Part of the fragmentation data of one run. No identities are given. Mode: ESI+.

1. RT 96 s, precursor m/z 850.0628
{"ions": [[157.0863,0.198],[295.1056,0.110],[319.2324,0.346],[649.7693,0.206],[652.6644,0.132],[654.7457,0.177],[674.6805,0.154],[676.6671,0.066],[702.6904,0.169],[807.9813,0.713],[808.0178,1.000],[808.9850,0.250],[810.2823,0.059],[850.0614,0.272]]}

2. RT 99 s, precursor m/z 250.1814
{"ions": [[112.9905,0.217],[137.0362,0.232],[151.1492,0.196],[154.9063,0.124],[156.9367,0.227],[156.9716,0.211],[158.9251,0.217],[160.8933,0.211],[165.9410,0.211],[171.1421,0.247],[176.8891,0.124],[176.9236,0.180],[180.9516,0.309],[184.0139,0.170],[192.8792,0.124],[198.9269,1.000],[206.9217,0.165],[206.9847,0.119],[209.0831,0.175],[216.9449,0.665],[218.9059,0.227],[225.0738,0.165],[234.9504,0.907],[235.2915,0.052]]}

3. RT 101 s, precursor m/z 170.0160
{"ions": [[116.9318,0.305],[117.0696,0.390],[118.0623,0.305],[134.9413,1.000],[142.9823,0.257],[152.9506,0.343]]}

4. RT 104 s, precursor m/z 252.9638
{"ions": [[99.9834,0.278],[107.9245,0.481],[116.9339,0.315],[144.9091,0.306],[147.0228,0.361],[155.9184,0.879],[156.9739,0.278],[158.9300,0.306],[183.9111,0.750],[192.8735,0.361],[198.9229,1.000],[199.9188,0.306],[200.9050,0.259],[201.9218,0.361],[203.9320,0.296],[216.9432,0.694],[218.9381,0.306],[219.8820,0.278],[231.0820,0.046],[234.9483,0.583],[235.9481,0.296],[236.9502,0.629],[237.9180,0.454],[237.9395,0.269],[242.8770,0.278],[247.1293,0.361],[252.9620,0.361]]}

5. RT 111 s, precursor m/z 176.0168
{"ions": [[97.9560,0.590],[106.9912,0.450],[118.0407,0.300],[118.9615,0.300],[124.9771,0.430],[124.9949,0.560],[125.9849,0.220],[131.0135,0.370],[132.9663,0.260],[134.9307,0.390],[135.9410,0.350],[136.9733,0.410],[138.9535,1.000],[139.8887,0.180],[139.9601,0.390],[140.9712,0.160],[147.1050,0.270],[152.9543,0.470],[154.9880,0.390],[156.9686,0.430],[157.9637,0.420],[157.9981,0.360],[158.9637,0.480],[170.0503,0.130]]}

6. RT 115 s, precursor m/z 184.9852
{"ions": [[97.9670,0.821],[98.9610,0.322],[99.9755,0.402],[100.9584,0.330],[101.9496,0.402],[112.9566,0.455],[114.9572,0.571],[115.9688,0.536],[116.9508,0.706],[116.9721,1.000],[118.9679,0.322],[120.9582,0.420],[126.9645,0.509],[132.9675,0.688],[133.9802,0.848],[135.9734,0.420],[138.0374,0.322],[138.9134,0.339],[138.9639,0.339],[139.9663,0.411],[156.9740,0.893],[158.9761,0.366],[161.9806,0.544],[164.9757,0.411],[168.9516,0.330],[174.9857,0.375],[176.9896,0.393],[182.9839,0.357]]}

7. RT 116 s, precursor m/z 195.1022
{"ions": [[83.9288,0.200],[99.0801,0.312],[101.9494,0.408],[109.0357,0.272],[110.0105,0.248],[110.9750,0.336],[117.9283,0.304],[118.9593,0.320],[120.9517,0.336],[125.9603,0.360],[128.0170,0.312],[128.9895,0.352],[131.9516,0.360],[134.0287,0.312],[134.9450,0.448],[136.9221,0.336],[138.9612,0.752],[145.1035,0.344],[154.9311,0.648],[156.9607,0.552],[158.9751,0.376],[167.0556,0.288],[168.9232,0.456],[169.1328,0.312],[174.9730,1.000],[175.1306,0.240],[178.0054,0.232],[195.1053,0.352]]}

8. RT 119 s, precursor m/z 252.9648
{"ions": [[109.1022,0.333],[113.9870,0.200],[125.0795,0.309],[125.9200,0.267],[134.9427,0.085],[137.8855,0.218],[151.1125,0.273],[156.9117,0.206],[160.9210,0.200],[164.9400,0.230],[168.8947,0.146],[174.9804,0.279],[181.9811,0.200],[182.9301,0.212],[184.9790,0.345],[193.9088,0.303],[198.9295,0.242],[199.9443,0.255],[200.9361,0.321],[203.9321,0.242],[208.9248,0.260],[213.0241,0.236],[213.9226,0.200],[216.9418,0.648],[218.9589,0.260],[234.9517,1.000],[235.9549,0.242]]}

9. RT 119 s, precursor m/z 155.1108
{"ions": [[97.9639,0.645],[113.9636,0.556],[115.9675,0.556],[116.9291,0.456],[118.9289,0.556],[120.9429,0.367],[124.9749,0.456],[124.9904,0.500],[133.9826,1.000],[134.9398,0.444],[142.9822,0.444],[143.0774,0.278],[152.9492,0.400]]}

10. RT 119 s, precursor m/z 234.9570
{"ions": [[97.9895,0.288],[105.9569,0.324],[129.0843,0.295],[130.9725,0.259],[134.9773,0.237],[138.9650,0.237],[146.9360,0.194],[150.9168,0.374],[150.9678,0.281],[152.9432,0.230],[156.9765,0.266],[167.0015,0.108],[174.9883,0.216],[193.9559,0.396],[197.0505,0.245],[198.9324,0.252],[216.9461,0.295],[218.9317,0.317],[222.9379,0.324],[234.9533,1.000]]}

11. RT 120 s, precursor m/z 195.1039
{"ions": [[120.0929,0.338],[124.0177,0.265],[129.0096,0.074],[131.0021,0.390],[134.9472,0.331],[138.9509,0.243],[140.9593,0.250],[141.1461,0.368],[146.1048,0.346],[149.0205,0.302],[152.9776,0.294],[154.9285,0.309],[154.9607,0.213],[162.9751,0.375],[168.9593,0.228],[170.9624,0.228],[172.1277,0.132],[172.9904,0.243],[174.9720,1.000],[176.9393,0.243],[177.0214,0.096],[177.9335,0.279],[178.9757,0.353],[187.0256,0.235]]}

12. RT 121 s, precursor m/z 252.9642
{"ions": [[91.0556,0.226],[98.9651,0.251],[102.9263,0.251],[116.9275,0.201],[126.0138,0.208],[134.9519,0.277],[136.9057,0.271],[137.0571,0.296],[155.0771,0.220],[156.9565,0.327],[164.9272,0.377],[182.8762,0.189],[183.9166,0.233],[184.9735,0.201],[194.9911,0.170],[196.9219,0.189],[197.9202,0.170],[198.9288,1.000],[201.9191,0.120],[206.2236,0.120],[214.8813,0.220],[216.9390,0.314],[217.9351,0.245],[230.9792,0.201],[234.9507,0.535],[235.9504,0.170],[236.9490,0.182],[239.0984,0.151]]}

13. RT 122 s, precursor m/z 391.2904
{"ions": [[149.0249,1.000],[150.0281,0.189],[152.1368,0.148],[177.0850,0.189],[229.0172,0.199],[261.1361,0.189],[271.1033,0.199],[283.3539,0.286],[304.8398,0.306],[316.8613,0.153],[323.0236,0.163],[336.8729,0.184],[346.9082,0.265],[371.0118,0.209],[391.2853,0.199]]}

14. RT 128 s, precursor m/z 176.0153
{"ions": [[88.9558,0.302],[101.9473,0.269],[104.9044,0.286],[106.9898,0.244],[113.9634,0.286],[116.9769,0.286],[120.9384,0.311],[120.9559,0.336],[123.9445,0.193],[138.9523,0.672],[139.9827,0.269],[140.9578,0.286],[142.9892,0.336],[143.0797,0.269],[144.8995,0.244],[154.8095,0.101],[156.9630,1.000],[158.9660,0.613],[160.1013,0.252],[166.9756,0.344]]}

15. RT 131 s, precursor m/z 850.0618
{"ions": [[508.8357,0.286],[582.1134,0.377],[638.1932,0.408],[668.8616,0.051],[683.1645,0.173],[805.8860,0.204],[807.9942,1.000],[808.9988,0.337],[811.2172,0.235],[812.1074,0.133]]}

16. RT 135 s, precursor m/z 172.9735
{"ions": [[94.9943,0.571],[100.0769,0.443],[114.0400,0.872],[114.1080,0.129],[116.9281,0.800],[120.9383,0.486],[120.9558,0.514],[120.9711,0.200],[129.0230,0.543],[130.1241,0.514],[133.0073,0.571],[134.9389,0.600],[136.9404,0.514],[136.9754,0.586],[138.9591,0.657],[140.1145,0.400],[143.9976,0.657],[146.1287,0.443],[150.0108,0.428],[152.9529,0.600],[156.9614,1.000],[158.9675,0.457],[170.9596,0.457],[171.0403,0.371]]}

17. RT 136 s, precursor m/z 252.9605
{"ions": [[113.0031,0.433],[134.9495,0.556],[135.9386,0.400],[142.9321,0.433],[144.0503,0.367],[156.9814,0.367],[165.9049,0.322],[171.1133,0.467],[177.9096,0.378],[181.0720,0.422],[182.9462,0.367],[182.9785,0.500],[189.9794,0.355],[196.9210,0.178],[198.9217,0.500],[199.9301,0.322],[205.0762,0.511],[212.9135,0.478],[212.9600,0.478],[216.9412,0.422],[218.8851,0.311],[218.9189,0.355],[232.9586,0.211],[234.9473,0.711],[235.9512,0.400],[237.9395,0.289],[242.9142,0.444],[252.9581,1.000]]}

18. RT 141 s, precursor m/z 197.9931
{"ions": [[116.9366,0.123],[120.9513,0.203],[121.9540,0.216],[122.9495,0.195],[128.0192,0.186],[128.9509,0.157],[138.9531,0.360],[139.0190,0.106],[139.0800,0.064],[139.9545,0.233],[140.9641,0.292],[152.9505,0.212],[153.9540,0.165],[154.0775,0.254],[154.9880,0.174],[156.9606,1.000],[158.9687,0.233],[159.9630,0.085],[174.9745,0.551],[175.9717,0.186],[176.9781,0.119],[188.9768,0.182],[192.9787,0.106],[197.9903,0.169]]}

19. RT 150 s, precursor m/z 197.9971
{"ions": [[96.9344,0.356],[97.9502,0.584],[111.0106,0.426],[116.9319,0.465],[116.9722,0.426],[120.9561,0.356],[131.0257,0.376],[131.9493,0.346],[134.9443,0.495],[135.9434,0.356],[136.9361,0.396],[138.9552,1.000],[138.9722,0.406],[139.0003,0.416],[140.9443,0.426],[141.9656,0.465],[148.0650,0.456],[152.9482,0.505],[156.9629,0.396],[156.9743,0.396],[158.9704,0.366],[161.9757,0.436],[170.0504,0.366],[170.1439,0.436],[172.9618,0.366],[174.9725,0.752],[176.9675,0.426],[194.9052,0.406]]}

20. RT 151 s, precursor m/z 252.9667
{"ions": [[130.9976,0.409],[134.9404,0.288],[138.9697,0.295],[139.9616,0.242],[140.9216,0.364],[159.9228,0.242],[164.9144,0.333],[165.8974,0.068],[167.9158,0.212],[174.9778,0.121],[194.9329,0.333],[198.9177,0.462],[199.9247,0.295],[200.9249,0.424],[212.9108,0.242],[216.9227,0.258],[216.9436,0.841],[218.0645,0.167],[218.8882,0.227],[218.9337,1.000],[226.0811,0.182],[234.9508,0.697],[236.9486,0.235]]}

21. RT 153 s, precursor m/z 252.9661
{"ions": [[122.9473,0.192],[127.0751,0.181],[135.0098,0.198],[135.0560,0.096],[138.9580,0.249],[150.9878,0.175],[166.9321,0.305],[191.9351,0.203],[192.8848,0.266],[194.9023,0.153],[196.9220,0.249],[198.9156,0.203],[198.9419,0.107],[200.9249,0.164],[202.9471,0.203],[204.9225,0.237],[210.9840,0.119],[211.9883,0.141],[212.9660,0.198],[216.9363,0.328],[217.9403,0.254],[218.8882,0.249],[225.0648,0.220],[233.9776,0.333],[234.9505,1.000],[235.9300,0.169],[235.9637,0.266],[236.9386,0.356]]}

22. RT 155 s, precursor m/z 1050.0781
{"ions": [[126.0273,0.491],[129.0514,1.000],[599.7872,0.213],[689.7036,0.361],[712.7875,0.269],[741.1795,0.287],[815.8780,0.333],[881.0106,0.278],[943.9847,0.231],[944.0275,0.185],[944.9940,0.148],[1009.9167,0.167]]}

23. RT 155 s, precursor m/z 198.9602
{"ions": [[106.9931,0.336],[111.9709,0.292],[112.9841,0.241],[116.9813,0.263],[118.9419,0.336],[128.9532,0.219],[130.0085,0.314],[134.9431,0.234],[135.9410,0.270],[138.9493,0.591],[139.0401,0.226],[140.9612,0.292],[142.9560,0.219],[149.0084,0.314],[154.0725,0.226],[156.9609,0.584],[158.0056,0.234],[158.9703,0.234],[161.9021,0.248],[169.0163,0.270],[171.9554,0.307],[174.9715,1.000],[175.9660,0.270],[176.0087,0.255],[176.9764,0.350],[180.9302,0.241],[193.1087,0.336],[193.9836,0.226]]}

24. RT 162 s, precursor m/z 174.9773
{"ions": [[63.9050,0.224],[92.9608,0.199],[106.9590,0.231],[114.9879,0.160],[117.9347,0.256],[120.9629,0.333],[125.9892,0.301],[126.1099,0.128],[127.9628,0.237],[132.8996,0.218],[134.9472,0.282],[136.9266,0.224],[138.9520,0.994],[139.9457,0.186],[140.9641,0.199],[150.9559,0.295],[156.9602,1.000],[157.9680,0.212],[161.9223,0.199],[174.9743,0.545]]}

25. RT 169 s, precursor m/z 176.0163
{"ions": [[83.1031,0.184],[94.9033,0.288],[110.9959,0.251],[116.9297,0.258],[120.9539,0.160],[122.1036,0.239],[124.1575,0.203],[136.9384,0.166],[136.9780,0.221],[137.0269,0.251],[137.9791,0.331],[138.9534,0.509],[139.9523,0.190],[140.9614,0.251],[141.9513,0.325],[142.9799,0.203],[156.9643,1.000],[157.9601,0.669],[158.9691,0.233],[165.9795,0.166],[166.0795,0.129],[168.9517,0.264]]}

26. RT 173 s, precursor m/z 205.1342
{"ions": [[100.9731,0.188],[102.9708,0.266],[105.0717,0.312],[105.1166,0.110],[108.0756,0.286],[118.9528,0.312],[120.9516,1.000],[120.9757,0.266],[122.9738,0.312],[124.9749,0.240],[131.0409,0.273],[132.0841,0.247],[133.0099,0.351],[133.1109,0.078],[135.0699,0.312],[138.9681,0.468],[139.9663,0.221],[140.9594,0.253],[145.0986,0.227],[153.0170,0.247],[153.9491,0.273],[156.9716,0.182],[157.9731,0.201],[166.9629,0.318],[174.9771,0.253],[184.9655,0.260],[199.0869,0.117]]}

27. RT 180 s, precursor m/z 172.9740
{"ions": [[105.0677,0.235],[111.0107,0.735],[111.0253,0.691],[113.9404,0.574],[116.9319,0.544],[117.9305,0.721],[118.9160,0.441],[120.9508,0.721],[122.9562,0.250],[130.0313,0.529],[133.9804,0.809],[134.9359,0.353],[138.9528,0.559],[139.9476,0.338],[156.9680,1.000],[158.0933,0.177],[162.1024,0.603],[165.0092,0.500],[171.0121,0.412]]}

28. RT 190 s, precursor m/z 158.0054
{"ions": [[88.9559,0.396],[97.9541,0.342],[97.9678,0.302],[106.9662,0.369],[106.9900,0.342],[115.9653,0.269],[124.9771,0.302],[133.9811,1.000],[134.9404,0.181],[142.9870,0.591],[148.9477,0.215],[152.9519,0.315]]}

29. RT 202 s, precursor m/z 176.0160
{"ions": [[82.0360,0.114],[94.9032,0.100],[101.9473,0.166],[106.9920,0.148],[116.9770,0.092],[120.9494,0.192],[122.9451,0.183],[123.0267,0.183],[135.0860,0.162],[138.9321,0.236],[138.9555,0.594],[139.8956,0.109],[139.9526,0.192],[156.9629,1.000],[158.9733,0.183],[172.9931,0.157]]}

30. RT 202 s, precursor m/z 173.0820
{"ions": [[62.9381,0.402],[88.9859,0.424],[99.0681,0.576],[120.9549,0.370],[133.9318,0.478],[133.9756,0.478],[134.9416,0.511],[138.9521,1.000],[156.9597,0.446],[157.9655,0.348]]}

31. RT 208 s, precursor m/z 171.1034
{"ions": [[113.0857,0.510],[114.0890,0.406],[116.0554,0.250],[116.9296,0.406],[118.9202,0.438],[134.9421,1.000],[144.0552,0.615],[154.9805,0.333]]}

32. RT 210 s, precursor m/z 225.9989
{"ions": [[91.0537,0.256],[100.9631,0.288],[120.9079,0.304],[120.9543,0.328],[132.0818,0.424],[135.9062,0.400],[136.0524,0.192],[138.9659,1.000],[139.9687,0.480],[140.9618,0.240],[144.8949,0.320],[156.9741,0.416],[161.9199,0.280],[166.9564,0.296],[170.0581,0.144],[170.9521,0.256],[174.9854,0.536],[176.9420,0.208],[176.9791,0.288],[178.9093,0.352],[184.9682,0.216],[191.0042,0.376],[194.9134,0.360],[195.9011,0.264],[198.9521,0.384]]}

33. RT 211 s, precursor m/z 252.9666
{"ions": [[90.9854,0.240],[116.9319,0.286],[134.9797,0.331],[152.9482,0.149],[155.1021,0.052],[163.0565,0.195],[164.9196,0.260],[165.9256,0.247],[174.9858,0.175],[175.9217,0.377],[180.9222,0.227],[182.9087,0.253],[183.9087,0.247],[187.9250,0.045],[198.9318,1.000],[203.9351,0.253],[204.0459,0.227],[204.9453,0.253],[209.9330,0.071],[216.9368,0.214],[217.9000,0.195],[217.9265,0.227],[217.9470,0.195],[221.9288,0.299],[233.2810,0.123],[234.9550,0.506],[236.9445,0.253],[248.9383,0.260]]}

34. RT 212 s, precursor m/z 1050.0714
{"ions": [[128.0666,0.203],[129.0538,1.000],[129.1658,0.064],[130.0858,0.221],[130.8383,0.244],[441.3092,0.180],[503.5970,0.058],[777.1572,0.047],[798.9749,0.116],[867.6699,0.087],[943.8572,0.192],[943.9649,0.209],[944.0099,0.221],[944.5728,0.047],[969.9178,0.134]]}

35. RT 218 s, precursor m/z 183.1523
{"ions": [[88.9560,0.293],[97.9580,0.396],[98.9613,0.698],[99.9139,0.371],[100.9311,0.276],[101.9500,1.000],[106.9612,0.259],[109.0648,0.336],[115.9182,0.379],[115.9654,0.819],[116.9728,0.310],[120.9495,0.095],[125.9558,0.517],[126.9675,0.250],[130.9498,0.276],[133.9757,0.431],[134.9404,0.233],[138.9675,0.345],[138.9933,0.500],[156.9791,0.302],[169.8973,0.259],[174.9963,0.172],[179.9384,0.112]]}

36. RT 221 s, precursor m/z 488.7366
{"ions": [[120.0807,1.000],[130.1107,0.218],[175.1121,0.218],[219.1033,0.235],[276.1294,0.241],[287.1323,0.282],[321.2805,0.271],[342.1613,0.276],[343.1993,0.253],[345.1573,0.259],[351.1660,0.335],[374.2047,0.229],[385.7072,0.312],[388.1855,0.229],[400.9149,0.241],[401.8918,0.229],[403.8293,0.306],[414.9395,0.253],[417.6847,0.335],[418.7959,0.259],[427.2284,0.318],[428.8508,0.253],[443.3307,0.300],[458.2273,0.276],[465.9568,0.247],[467.8404,0.241],[468.0212,0.312],[486.7674,0.224]]}

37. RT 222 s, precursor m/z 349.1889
{"ions": [[97.0755,0.145],[97.1030,0.152],[112.0300,0.198],[133.9734,0.110],[163.0336,0.163],[163.0539,0.095],[165.0781,0.110],[175.9718,0.209],[180.9516,0.053],[185.0765,0.137],[185.9114,0.125],[205.0479,0.163],[212.0434,0.171],[214.9282,0.099],[224.9454,0.167],[228.8939,0.125],[243.1223,0.133],[250.9331,0.133],[277.0906,0.167],[303.2124,0.087],[317.1485,0.095],[324.1086,0.053],[325.6691,0.053],[325.7302,0.072],[325.8595,0.103],[326.9346,0.106],[342.2460,0.099],[349.1877,1.000]]}

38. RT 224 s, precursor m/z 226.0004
{"ions": [[96.0565,0.292],[101.9514,0.208],[104.9605,0.182],[113.9360,0.286],[117.9542,0.169],[118.9636,0.201],[119.0852,0.266],[120.9534,0.188],[134.9426,0.227],[138.9628,1.000],[148.0551,0.169],[148.9525,0.292],[150.0891,0.143],[155.0821,0.253],[156.9743,0.513],[158.9828,0.260],[164.9630,0.110],[165.1189,0.214],[171.1014,0.260],[174.9837,0.325],[175.9876,0.240],[176.9923,0.195],[184.9663,0.506],[204.8968,0.201],[206.9588,0.195],[212.9166,0.162]]}

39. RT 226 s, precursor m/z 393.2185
{"ions": [[121.0633,0.555],[126.1234,0.494],[136.0733,0.687],[141.0019,0.651],[149.0242,1.000],[167.0349,0.398],[191.0234,0.555],[197.8867,0.349],[203.0804,0.615],[215.1382,0.422],[223.8839,0.422],[258.2560,0.627],[259.8673,0.349],[267.8004,0.494],[270.9494,0.410],[276.8752,0.398],[298.8716,0.602],[303.1894,0.374],[305.1458,0.325],[309.1606,0.446],[310.8637,0.494],[314.8700,0.313],[336.8474,0.627],[347.2273,0.362],[355.2167,0.241],[390.9077,0.470],[391.1916,0.470],[391.3091,0.325]]}

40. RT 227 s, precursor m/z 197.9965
{"ions": [[95.0895,0.233],[110.0125,0.285],[116.9815,0.150],[120.9513,0.192],[122.9517,0.171],[124.9994,0.223],[130.9657,0.155],[132.9433,0.078],[138.9497,0.435],[140.9641,0.212],[150.9731,0.311],[154.9830,0.181],[156.9653,0.399],[158.0006,0.140],[158.9653,0.202],[163.1098,0.207],[169.9050,0.176],[170.9625,0.249],[174.9714,1.000],[175.0147,0.228],[175.9718,0.321],[176.9802,0.435],[179.0584,0.181],[179.1489,0.062],[179.9784,0.249],[192.0095,0.114],[194.9495,0.083]]}

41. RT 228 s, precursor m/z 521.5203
{"ions": [[175.0358,0.458],[188.1024,0.331],[213.0968,0.339],[327.2119,0.466],[328.1991,0.313],[339.2444,0.280],[363.1266,0.381],[400.8817,0.559],[404.2375,0.313],[408.6552,0.280],[413.8619,0.365],[428.7190,0.313],[429.2054,0.313],[442.4780,0.856],[446.9168,0.441],[451.4931,0.373],[465.5230,0.525],[476.2640,0.280],[479.8324,0.331],[482.4693,0.288],[486.3153,0.313],[489.9915,0.542],[498.4937,0.636],[507.4992,1.000],[507.9789,0.297],[509.2177,0.288],[518.2398,0.390],[519.1691,0.305]]}

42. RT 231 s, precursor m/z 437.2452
{"ions": [[192.0453,0.493],[211.1458,0.452],[220.9246,0.575],[232.9769,0.438],[271.2181,0.356],[278.1483,0.507],[300.9016,0.397],[307.6750,0.575],[313.2087,0.493],[314.8377,0.671],[314.8770,0.274],[321.3981,0.685],[324.8362,0.794],[332.2206,0.411],[333.8623,0.397],[337.9771,0.452],[351.7329,0.575],[356.8315,0.356],[357.8737,0.466],[358.4387,0.466],[359.3096,0.383],[365.4017,0.657],[378.8728,0.342],[393.2248,0.466],[405.1701,0.370],[429.0072,0.342],[433.4005,0.479],[435.2131,1.000]]}

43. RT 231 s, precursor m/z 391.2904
{"ions": [[68.9490,0.246],[140.0746,0.246],[146.0567,0.328],[149.0233,1.000],[150.0242,0.403],[152.0534,0.410],[178.0743,0.239],[179.0690,0.343],[180.1226,0.321],[183.1509,0.246],[205.1304,0.358],[215.1557,0.381],[274.9610,0.366],[277.1203,0.313],[280.1302,0.306],[299.1263,0.313],[302.1389,0.254],[311.8997,0.276],[313.2087,0.254],[318.8734,0.276],[325.2740,0.343],[337.8783,0.269],[345.3753,0.336],[353.0593,0.291],[353.8676,0.276],[354.8857,0.366],[356.8879,0.216],[375.1946,0.224]]}

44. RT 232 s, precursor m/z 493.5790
{"ions": [[131.0636,0.409],[136.0779,0.336],[147.0711,0.309],[184.8490,0.455],[187.1073,0.400],[192.1018,0.364],[207.1106,0.354],[215.1328,0.391],[259.7839,0.354],[321.0521,0.373],[321.8979,0.545],[328.2353,0.473],[348.1216,0.327],[352.9322,0.500],[363.6992,0.418],[364.1891,0.527],[365.7290,0.446],[392.7434,0.318],[402.2309,0.364],[406.5013,0.418],[410.3909,0.354],[420.2147,1.000],[423.0424,0.600],[423.0874,0.327],[447.0723,0.382],[468.9041,0.473],[473.7305,0.391],[488.7386,0.427]]}

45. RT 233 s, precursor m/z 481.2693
{"ions": [[136.0756,0.152],[202.9528,0.139],[205.9837,0.116],[211.1257,0.126],[212.1100,0.162],[284.1923,0.139],[313.1912,0.139],[314.8700,0.139],[324.1229,0.149],[325.9673,0.126],[332.2207,0.129],[342.8943,0.106],[350.8825,0.122],[369.9471,0.126],[384.9532,0.162],[386.8259,0.103],[390.3491,0.142],[390.9785,0.106],[391.9197,0.152],[394.2953,0.136],[395.8103,0.139],[396.6582,0.212],[416.8756,0.116],[420.7369,0.156],[425.3956,0.132],[426.3156,0.136],[446.2018,0.122],[481.2622,1.000]]}

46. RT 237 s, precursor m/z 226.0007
{"ions": [[111.9352,0.439],[113.9637,0.439],[119.9644,0.417],[120.9539,0.406],[122.9739,0.539],[123.0291,0.517],[130.9499,0.341],[138.9659,1.000],[140.9737,0.341],[148.1183,0.286],[154.9435,0.396],[154.9832,0.209],[155.0823,0.439],[156.9767,0.483],[161.9555,0.417],[162.9702,0.517],[166.9621,0.461],[174.9847,0.692],[175.2150,0.154],[179.0639,0.539],[182.9222,0.450],[184.1086,0.341],[184.9722,0.341],[198.9298,0.439],[210.9928,0.363]]}

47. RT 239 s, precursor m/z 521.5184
{"ions": [[133.0924,0.387],[177.1125,0.371],[223.1994,0.323],[306.1721,0.323],[306.8446,0.355],[388.4519,0.371],[395.4815,0.548],[395.9843,0.363],[413.2665,0.339],[413.2989,0.355],[417.8349,0.476],[424.4680,0.347],[433.4927,0.379],[439.8506,0.323],[441.2771,0.403],[442.4893,0.750],[443.4813,0.347],[451.4903,0.758],[451.8697,0.347],[453.0128,0.339],[480.4773,0.339],[498.4952,1.000],[498.9842,0.621],[500.8042,0.339],[506.7365,0.452],[507.5010,0.774],[508.0169,0.597],[516.5063,0.347]]}

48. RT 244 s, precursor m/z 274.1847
{"ions": [[95.0895,0.142],[101.9453,0.115],[120.9822,0.196],[123.9844,0.132],[138.9650,0.135],[147.1194,0.128],[154.0725,0.155],[168.0783,0.128],[178.0132,0.132],[184.1138,0.155],[185.1198,1.000],[186.1283,0.615],[195.0356,0.139],[196.1156,0.115],[198.1247,0.128],[198.9312,0.223],[200.1075,0.132],[201.1195,0.132],[203.0831,0.135],[205.1047,0.135],[209.9444,0.176],[220.9009,0.152],[221.9167,0.152],[226.9737,0.145],[234.9618,0.105],[235.0289,0.139],[255.1659,0.115],[274.1809,0.709]]}

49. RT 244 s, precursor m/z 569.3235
{"ions": [[135.9641,0.201],[169.1249,0.262],[171.1186,0.219],[181.0827,0.250],[183.0324,0.226],[200.1441,0.287],[214.9251,0.219],[273.1586,0.317],[316.9711,0.274],[328.1447,0.207],[358.9814,0.140],[367.9627,0.250],[388.4088,0.281],[395.1729,0.250],[399.1949,0.281],[417.4730,0.061],[420.8591,0.335],[426.8497,0.268],[454.8107,0.165],[486.8856,0.195],[498.7841,0.232],[505.3621,0.098],[508.4091,0.262],[528.0219,0.091],[543.0272,0.091],[551.3002,0.146],[569.3159,1.000]]}

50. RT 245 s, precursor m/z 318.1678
{"ions": [[120.9298,0.408],[135.0028,0.408],[138.1264,0.408],[142.1173,0.553],[157.0539,0.619],[157.0838,0.605],[180.9436,0.329],[189.9686,0.368],[192.1916,0.434],[198.0295,0.566],[200.2258,0.316],[205.1314,1.000],[207.1393,0.605],[218.1233,0.579],[222.9439,0.263],[230.9460,0.460],[244.0542,0.408],[245.1249,0.540],[245.2278,0.355],[256.9048,0.329],[260.8918,0.540],[276.9249,0.434],[288.1956,0.434],[290.2909,0.500],[292.9283,0.513],[294.1251,0.540],[298.1863,0.605],[316.1993,0.303]]}

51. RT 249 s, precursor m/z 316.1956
{"ions": [[85.8855,0.275],[134.9380,0.406],[135.1161,0.377],[172.1433,0.580],[175.0725,0.420],[179.1142,0.232],[184.1137,0.420],[185.1170,0.203],[198.1331,0.362],[199.1233,0.420],[205.1317,0.580],[206.8872,0.753],[216.8874,0.710],[226.9737,0.507],[228.1717,0.623],[228.2108,0.348],[236.8785,0.464],[252.8978,0.696],[254.8894,0.652],[256.1301,0.478],[257.8786,1.000],[260.9110,0.449],[288.8885,0.406],[290.8981,0.333],[290.9320,0.145],[298.1769,0.391]]}

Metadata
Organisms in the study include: Acropora, Porites
Mass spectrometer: maXis
Method: maXis qTOF positive mode
Transect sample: A
Material: coral or algae tissue disc
Extract: 70% methanol
Setting: Flint island
Project: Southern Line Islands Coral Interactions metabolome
